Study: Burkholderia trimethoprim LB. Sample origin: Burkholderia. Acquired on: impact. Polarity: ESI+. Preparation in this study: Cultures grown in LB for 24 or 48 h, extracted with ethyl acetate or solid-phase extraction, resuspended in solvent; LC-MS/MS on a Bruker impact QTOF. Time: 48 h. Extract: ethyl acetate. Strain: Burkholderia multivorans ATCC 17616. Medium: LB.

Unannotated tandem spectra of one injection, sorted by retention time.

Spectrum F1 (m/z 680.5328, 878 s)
231.142, 0.11
350.257, 0.76
350.759, 0.31
351.260, 0.09
353.266, 1.00
354.269, 0.16
387.241, 0.03
515.396, 0.32
515.898, 0.21
516.399, 0.08

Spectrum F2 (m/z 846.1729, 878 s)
350.257, 1.00
350.759, 0.43
351.260, 0.11
351.761, 0.02
352.256, 0.02
359.263, 0.03
515.395, 0.37
515.897, 0.24
516.399, 0.09
516.901, 0.02

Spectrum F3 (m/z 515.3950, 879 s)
112.027, 0.26
131.001, 0.13
223.048, 0.21
231.142, 0.34
295.194, 0.15
313.204, 0.13
350.257, 1.00
350.758, 0.41
387.240, 0.15
515.394, 0.33

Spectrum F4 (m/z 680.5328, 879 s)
231.142, 0.13
350.257, 0.79
350.759, 0.33
351.260, 0.08
353.265, 1.00
354.269, 0.16
387.241, 0.03
515.396, 0.31
515.897, 0.21
516.399, 0.07

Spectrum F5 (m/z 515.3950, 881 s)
112.027, 0.26
131.001, 0.13
223.048, 0.22
231.142, 0.32
295.194, 0.14
350.257, 1.00
350.759, 0.35
351.260, 0.11
387.241, 0.15
515.395, 0.30

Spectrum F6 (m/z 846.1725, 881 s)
350.257, 1.00
350.759, 0.41
351.260, 0.10
351.761, 0.02
352.255, 0.02
359.262, 0.03
515.395, 0.35
515.897, 0.25
516.398, 0.08
680.533, 0.02

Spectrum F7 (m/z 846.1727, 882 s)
350.257, 1.00
350.759, 0.42
351.260, 0.10
351.761, 0.02
352.254, 0.02
359.263, 0.02
515.396, 0.37
515.897, 0.23
516.399, 0.09
516.899, 0.02

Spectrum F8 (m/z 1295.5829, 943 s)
659.287, 1.00
660.291, 0.35
661.293, 0.07
977.435, 0.15
977.936, 0.21
978.437, 0.09
1292.575, 0.10
1293.079, 0.20
1293.580, 0.19
1295.584, 0.56

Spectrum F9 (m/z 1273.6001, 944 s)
581.243, 0.14
582.247, 0.04
637.305, 1.00
638.308, 0.33
639.311, 0.06
1273.604, 0.49

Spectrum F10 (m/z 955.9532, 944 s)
525.180, 0.02
581.243, 0.27
582.248, 0.08
637.305, 1.00
638.309, 0.34
639.312, 0.07

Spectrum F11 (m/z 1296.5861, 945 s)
659.286, 1.00
660.289, 0.32
977.436, 0.18
977.937, 0.19
978.436, 0.12
1293.079, 0.15
1293.581, 0.16
1294.083, 0.09
1294.584, 0.09
1296.589, 0.44

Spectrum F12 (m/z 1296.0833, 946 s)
659.287, 1.00
660.291, 0.36
661.292, 0.07
977.437, 0.18
977.938, 0.19
978.440, 0.12
1293.080, 0.07
1293.584, 0.09
1294.086, 0.04
1296.087, 0.36

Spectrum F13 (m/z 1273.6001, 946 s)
581.242, 0.14
582.247, 0.04
637.305, 1.00
638.308, 0.33
639.311, 0.07
1273.602, 0.59

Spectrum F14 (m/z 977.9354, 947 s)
637.307, 0.04
659.287, 1.00
660.290, 0.35
661.292, 0.08
931.490, 0.03
974.427, 0.05
974.935, 0.08
975.437, 0.05
975.953, 0.03
977.938, 0.86

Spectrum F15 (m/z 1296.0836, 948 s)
659.287, 1.00
659.788, 0.04
660.291, 0.34
661.294, 0.07
977.438, 0.17
977.938, 0.17
978.440, 0.11
978.941, 0.04
1293.587, 0.04
1296.087, 0.35

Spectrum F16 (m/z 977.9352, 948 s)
637.306, 0.03
659.288, 1.00
660.291, 0.37
661.294, 0.08
662.295, 0.02
931.495, 0.02
974.424, 0.03
974.930, 0.04
975.444, 0.04
977.938, 0.89

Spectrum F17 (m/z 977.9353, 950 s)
659.288, 0.99
660.290, 0.36
661.297, 0.10
974.428, 0.04
977.938, 1.00

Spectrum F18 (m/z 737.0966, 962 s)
245.158, 0.09
378.289, 0.17
378.790, 0.06
379.290, 0.02
381.297, 1.00
382.300, 0.09
557.443, 0.15
557.945, 0.07
558.446, 0.03

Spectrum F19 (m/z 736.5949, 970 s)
245.158, 0.05
378.289, 0.35
378.790, 0.16
379.292, 0.05
381.297, 1.00
382.300, 0.19
557.442, 0.20
557.943, 0.16
558.445, 0.07

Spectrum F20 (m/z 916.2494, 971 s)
378.289, 1.00
378.790, 0.47
379.291, 0.13
379.793, 0.03
557.442, 0.60
557.944, 0.42
558.445, 0.14
558.946, 0.05
736.594, 0.05
737.099, 0.04

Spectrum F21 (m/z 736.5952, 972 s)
245.158, 0.05
378.288, 0.40
378.791, 0.19
379.291, 0.05
381.296, 1.00
382.300, 0.19
557.442, 0.22
557.944, 0.15
558.445, 0.07

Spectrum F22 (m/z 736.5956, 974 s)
245.158, 0.05
378.289, 0.44
378.790, 0.21
379.292, 0.06
381.297, 1.00
382.300, 0.19
557.442, 0.20
557.944, 0.14
558.446, 0.06

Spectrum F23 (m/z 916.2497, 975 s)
378.289, 1.00
378.791, 0.45
379.291, 0.12
379.793, 0.03
557.442, 0.44
557.944, 0.32
558.445, 0.12
558.946, 0.04
736.596, 0.03
737.097, 0.04

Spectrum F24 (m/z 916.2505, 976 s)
378.289, 1.00
378.791, 0.51
379.292, 0.11
379.794, 0.03
557.442, 0.48
557.944, 0.31
558.446, 0.13
558.948, 0.03
736.597, 0.04
737.097, 0.04

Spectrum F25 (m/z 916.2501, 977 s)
378.289, 1.00
378.790, 0.45
379.291, 0.13
379.793, 0.03
557.443, 0.47
557.945, 0.31
558.446, 0.13
558.946, 0.04
736.599, 0.05
737.101, 0.04

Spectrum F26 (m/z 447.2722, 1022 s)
169.122, 0.04
183.100, 0.03
211.132, 1.00
212.136, 0.11
237.149, 0.20
239.163, 0.03
447.273, 0.03

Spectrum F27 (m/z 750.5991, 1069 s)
189.015, 0.02
301.140, 0.12
302.143, 0.03
413.265, 1.00
414.269, 0.26
415.270, 0.03

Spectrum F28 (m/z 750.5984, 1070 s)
189.017, 0.03
301.141, 0.12
302.144, 0.02
360.324, 0.02
413.265, 1.00
414.268, 0.28
415.272, 0.03

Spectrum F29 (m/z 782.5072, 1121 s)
217.158, 0.14
219.174, 1.00
220.178, 0.13
260.164, 0.28
261.168, 0.05
303.171, 0.09
346.176, 0.13
782.508, 0.26

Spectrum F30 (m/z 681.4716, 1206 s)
91.053, 0.04
119.085, 1.00
120.088, 0.10
681.470, 0.14
